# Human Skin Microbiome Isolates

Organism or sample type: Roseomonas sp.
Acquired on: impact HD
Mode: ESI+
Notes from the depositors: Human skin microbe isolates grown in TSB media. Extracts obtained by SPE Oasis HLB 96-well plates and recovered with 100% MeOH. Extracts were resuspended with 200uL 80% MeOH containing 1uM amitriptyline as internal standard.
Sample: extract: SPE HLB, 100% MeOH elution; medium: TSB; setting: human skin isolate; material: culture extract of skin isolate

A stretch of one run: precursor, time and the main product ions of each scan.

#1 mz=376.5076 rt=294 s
strong (>30%): 255.2166
medium (5-30%): 130.9741 148.9882 167.0000 223.0303 256.2233 320.2465 374.3152
weak (<5%): 70.0302 161.1073 166.9562 167.1198 279.0323

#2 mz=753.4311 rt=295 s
strong (>30%): 115.0576 136.0488 226.1012 398.2830 554.7863
medium (5-30%): 70.0285 84.0105 86.0627 102.0240 169.1110 198.1039 203.0833 227.1051 231.0797 247.0904 249.1453 268.2505 330.1552 370.2866 380.2700 389.1752 399.2885 512.3674 546.2780 555.2859 555.7900 588.8516 607.3092 620.3156 703.8943 739.4318 739.9291 744.4307 744.9266 745.4193 753.4352

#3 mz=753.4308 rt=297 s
strong (>30%): 102.0242 115.0567 136.0493 198.1047 226.1008 268.2494 370.2854 398.2835 554.7851 555.2916
medium (5-30%): 70.0289 86.0649 181.0746 183.0922 227.0984 229.1393 231.0811 244.1128 247.0954 249.1457 327.1161 344.1602 371.2911 380.2695 389.1752 399.2874 512.3721 555.7952 620.3027 621.3141 703.8931 739.9227 740.4263 744.4171 744.9205 753.4291

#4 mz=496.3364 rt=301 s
strong (>30%): 184.0529
medium (5-30%): 86.0619 104.0766 124.9722 185.0549 313.2636 419.1754 496.3396
weak (<5%): 129.0739 130.9734 148.9907 187.0101 211.0901 311.1748 314.2678 329.1893 353.1899 475.2094 478.3301 493.2270

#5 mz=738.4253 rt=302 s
strong (>30%): 644.0112
medium (5-30%): 102.0239 115.0070 115.0575 136.0493 226.1020 368.2713 645.0153
weak (<5%): 153.0772 198.1043 211.1245 244.1132 637.3395 688.9021 689.4052 725.4210 735.3693 738.4216

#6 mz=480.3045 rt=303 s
strong (>30%): 339.2804
medium (5-30%): 72.0464 83.0525 95.0536 116.0438 121.0742 123.0887 130.9750 135.0919 149.1067 154.9869 223.1365 283.2505 284.2546 308.2816 309.2891 313.2624 340.2809 341.2824
weak (<5%): 70.0275 93.0368 98.9521 229.1421 353.2085

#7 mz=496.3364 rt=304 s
strong (>30%): 184.0520
medium (5-30%): 104.0768 147.0872 148.9861 185.0592 283.2446 299.1433 347.2022 391.2180 415.1647 478.3293 496.3324
weak (<5%): 116.0413 148.0524

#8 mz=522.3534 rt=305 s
strong (>30%): 184.0521
medium (5-30%): 104.0765 124.9711 185.0541 522.3522
weak (<5%): 86.0633 105.0788 339.2795 504.3395

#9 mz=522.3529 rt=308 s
strong (>30%): 104.0764 184.0523
medium (5-30%): 124.9728 185.0560 522.3525
weak (<5%): 86.0623 258.0974 339.2796 504.3434

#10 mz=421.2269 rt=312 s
strong (>30%): 130.9744 146.9570 148.9879 166.9992 221.0358 321.1312 419.1761 421.2293
medium (5-30%): 112.9646 134.9682 155.0587 203.0228 206.9513 211.1243 247.9157 285.0916 322.1363 331.9406 368.2115 393.9565 413.9643

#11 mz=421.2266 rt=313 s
strong (>30%): 112.9634 130.9743 146.9570 148.9876 221.0390 321.1323 419.1761 421.2262
medium (5-30%): 82.9487 98.9452 141.0608 155.0574 167.0017 232.1174 289.9407 331.9435 393.9614 419.2756

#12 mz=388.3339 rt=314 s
strong (>30%): 132.0753 283.2502
medium (5-30%): 114.0621 116.0424 130.9735 133.0786 148.9860 150.0857 188.0479 225.0244 284.2531 388.3344
weak (<5%): 84.0485

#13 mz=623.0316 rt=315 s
strong (>30%): 477.9856 540.0034 558.0145 623.0312
medium (5-30%): 289.9293 331.9436 351.9497 393.9624 413.9708 415.9654 455.9820 457.9758 475.9876 541.0066
weak (<5%): 269.9244 287.9349 290.9153 291.9267 311.9362 329.9457 352.9338 353.9466 395.9587 411.9741 478.9847

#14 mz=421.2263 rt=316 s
strong (>30%): 130.9745 148.9854 421.2278
medium (5-30%): 146.9580 166.9996 205.0219 209.0376 211.1252 290.9094 297.9851 309.9352 321.1281 362.2576 363.2702 373.9586 393.9672 419.1866

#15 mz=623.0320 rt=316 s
strong (>30%): 477.9848 540.0038 558.0138 623.0311
medium (5-30%): 269.9234 289.9299 329.9474 331.9438 351.9518 393.9636 413.9701 415.9656 455.9828 457.9770 475.9893 541.0063
weak (<5%): 125.9641 287.9329 353.9460 395.9585 478.9832

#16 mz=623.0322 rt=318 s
strong (>30%): 477.9854 540.0037 623.0322
medium (5-30%): 269.9228 287.9343 289.9308 309.9396 329.9468 331.9449 351.9508 373.9565 393.9630 413.9702 415.9651 455.9837 457.9816 475.9895 541.0058 558.0143
weak (<5%): 290.9148 291.9258 349.9550 353.9458 395.9584 478.9838 559.0171

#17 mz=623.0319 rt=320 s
strong (>30%): 477.9857 540.0045 558.0154 623.0324
medium (5-30%): 269.9230 289.9305 331.9430 351.9499 373.9559 393.9624 413.9710 415.9662 455.9828 457.9773 475.9899 478.9820 541.0070
weak (<5%): 125.9635 290.9155 291.9260 329.9479 333.9403 353.9464 395.9607 559.0182

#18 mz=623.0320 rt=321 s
strong (>30%): 477.9850 540.0039 558.0149 623.0319
medium (5-30%): 289.9293 291.9266 331.9425 351.9511 373.9557 393.9640 413.9707 415.9660 455.9829 457.9778 475.9894 541.0060
weak (<5%): 125.9643 269.9221 287.9343 290.9144 311.9363 329.9476 333.9391 349.9568 352.9360 353.9453 395.9569 411.9746 478.9857

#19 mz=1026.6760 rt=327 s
strong (>30%): 342.2172 441.2660 455.3059 568.3946 667.4623 685.4497
medium (5-30%): 86.0623 199.1609 227.1582 229.0991 245.1693 326.2351 328.1775 343.2228 360.2030 442.2691 456.3110 459.2754 460.2767 526.3541 550.3841 554.3527 569.3948 570.4030 572.3655 668.4666 686.4532 687.4557 782.4782 827.4398 828.4359 895.5812
weak (<5%): 324.2061 413.2655 457.3104 781.4618

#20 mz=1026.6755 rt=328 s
strong (>30%): 342.2174 441.2643 455.3079 568.3932 667.4592 685.4536 686.4492
medium (5-30%): 86.0625 199.1630 201.1047 227.1575 229.0980 245.1718 326.2329 328.1758 343.2200 360.1997 437.2950 442.2654 456.3124 459.2802 460.2722 550.3802 554.3486 569.3978 570.4003 572.3665 573.3582 583.3206 668.4635 669.4791 687.4475 781.4635 782.4857 827.4334 828.4370

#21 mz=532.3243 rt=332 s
strong (>30%): 311.2837
medium (5-30%): 102.0600 155.0557 229.1387 312.2826 408.3357 529.3526 532.3264
weak (<5%): 120.0523 150.9819 284.1283 313.2863 409.3416 437.1915 530.3706

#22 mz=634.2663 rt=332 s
strong (>30%): 311.2828 510.2800
medium (5-30%): 142.9136 204.0119 233.1111 312.2869 368.3458 369.3456 511.2817 634.2668
weak (<5%): 115.0563 467.1896 468.1978 533.3336 541.2333 631.3341

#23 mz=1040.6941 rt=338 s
strong (>30%): 356.2338 441.2669 469.3235 582.4113 681.4814 685.4492
medium (5-30%): 86.0628 199.1628 227.1588 229.0996 326.2330 328.1756 357.2365 360.2002 442.2704 459.2775 470.3253 554.3521 564.4008 572.3621 583.4150 682.4858 686.4557 687.4554 909.5916
weak (<5%): 226.1980 245.1703 328.2396 451.3161 455.2871 460.2799 555.3530 573.3671 584.4144 683.4876 796.5148

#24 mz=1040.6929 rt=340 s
strong (>30%): 356.2343 441.2653 469.3233 582.4106 681.4821 685.4507
medium (5-30%): 86.0640 199.1627 227.1584 229.0988 245.1699 326.2349 328.1760 342.1925 357.2380 360.2059 442.2734 451.3133 459.2762 470.3278 471.3262 554.3535 572.3648 583.4155 682.4816 686.4531 687.4573
weak (<5%): 201.1056 228.1621 328.2358 455.2885 564.3955 584.4115 667.4354 909.5940 910.6040

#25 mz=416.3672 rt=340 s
strong (>30%): 132.0754 311.2834 312.2862
medium (5-30%): 88.0432 114.0627 133.0810 150.0877 283.2461 416.3659
weak (<5%): 70.0282 84.0474 119.0584 136.0504 251.0290 297.2627

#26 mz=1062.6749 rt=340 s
strong (>30%): 1062.6727
medium (5-30%): 1060.6720
weak (<5%): 707.4309 818.4890 949.5728

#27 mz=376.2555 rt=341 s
strong (>30%): 119.0570 145.0758 159.0924
medium (5-30%): 86.0267 117.0407 118.0441 120.0597 131.0575 146.0794 160.0971 185.1136 195.0625 376.2543
weak (<5%): 91.0216 112.0490 115.0262 129.0396 130.9727 133.0724 157.0789 160.0637 162.0806 171.0932 196.0671 197.0682 223.0319 249.1424 374.1769

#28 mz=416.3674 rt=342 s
strong (>30%): 132.0750 311.2829
medium (5-30%): 88.0428 114.0627 133.0774 150.0866 251.0316 312.2859 416.3660
weak (<5%): 111.0890 119.0564 148.9882 313.2888

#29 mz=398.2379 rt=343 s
strong (>30%): 398.2379
weak (<5%): 139.0531 340.3529

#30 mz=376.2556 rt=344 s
strong (>30%): 119.0573 145.0754 159.0927
medium (5-30%): 86.0261 117.0409 120.0589 131.0596 143.0601 146.0804 185.1084 376.2573
weak (<5%): 103.0234 105.0400 130.0493 130.9761 157.0746 160.0968 173.1084

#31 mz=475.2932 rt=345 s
strong (>30%): 251.0314 307.0975 363.1628
medium (5-30%): 252.0340 308.0990 364.1666
weak (<5%): 147.0902 217.1133 269.0463 365.1645 419.2304 420.2287

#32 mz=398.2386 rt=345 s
strong (>30%): 398.2368
weak (<5%): 283.2522

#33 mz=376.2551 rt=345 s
strong (>30%): 119.0567 145.0760 159.0927
medium (5-30%): 86.0285 91.0215 117.0396 120.0537 130.9731 131.0588 146.0792 148.9908 157.0771 160.0988 166.0641 195.1010 204.1536 376.2546
weak (<5%): 230.1384

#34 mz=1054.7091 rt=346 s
strong (>30%): 370.2499 441.2649 483.3385 596.4257 685.4516 695.4965
medium (5-30%): 86.0635 199.1605 227.1571 229.1006 245.1704 326.2343 328.1754 342.1932 360.2035 371.2542 442.2660 459.2790 484.3417 554.3495 572.3630 597.4281 598.4263 667.4371 686.4527 687.4574 696.4980 923.6101
weak (<5%): 352.2379 455.2836 465.3304 485.3452 573.3651 578.4150 697.5052 924.6193

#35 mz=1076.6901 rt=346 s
strong (>30%): 1076.6903
weak (<5%): 86.0639 370.2505 484.3420 525.4651 596.4209 597.4302 685.4460 707.4309 708.4406 709.4341 832.5112 833.5039 878.4926 963.6125 965.6359 1074.6799

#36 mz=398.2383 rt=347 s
strong (>30%): 398.2387
medium (5-30%): 340.3419

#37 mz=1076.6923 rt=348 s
strong (>30%): 1076.6896
medium (5-30%): 707.4332
weak (<5%): 520.2679 523.4680 832.5133 833.5189 852.4875 963.5991 964.5902 1074.6721

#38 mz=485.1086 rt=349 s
strong (>30%): 485.1052
medium (5-30%): 283.2517

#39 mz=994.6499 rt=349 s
strong (>30%): 227.1585 441.2689 554.3751 685.4498 686.4544 994.6478
medium (5-30%): 86.0638 199.1597 229.1017 245.1712 310.1907 311.1921 326.2338 328.1821 342.1943 360.2045 395.2562 423.2778 442.2864 455.2811 459.2794 508.3494 536.3651 555.3852 572.3645 635.4364 653.4487 667.4411 669.4059 687.4569 782.4979 881.5652 895.5761 966.6543 976.6436 977.6424

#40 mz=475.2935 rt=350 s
strong (>30%): 251.0313 307.0968 363.1638
medium (5-30%): 252.0358 308.1015 364.1651 419.2319
weak (<5%): 147.0885 229.1387 253.0390 269.0400 420.2305
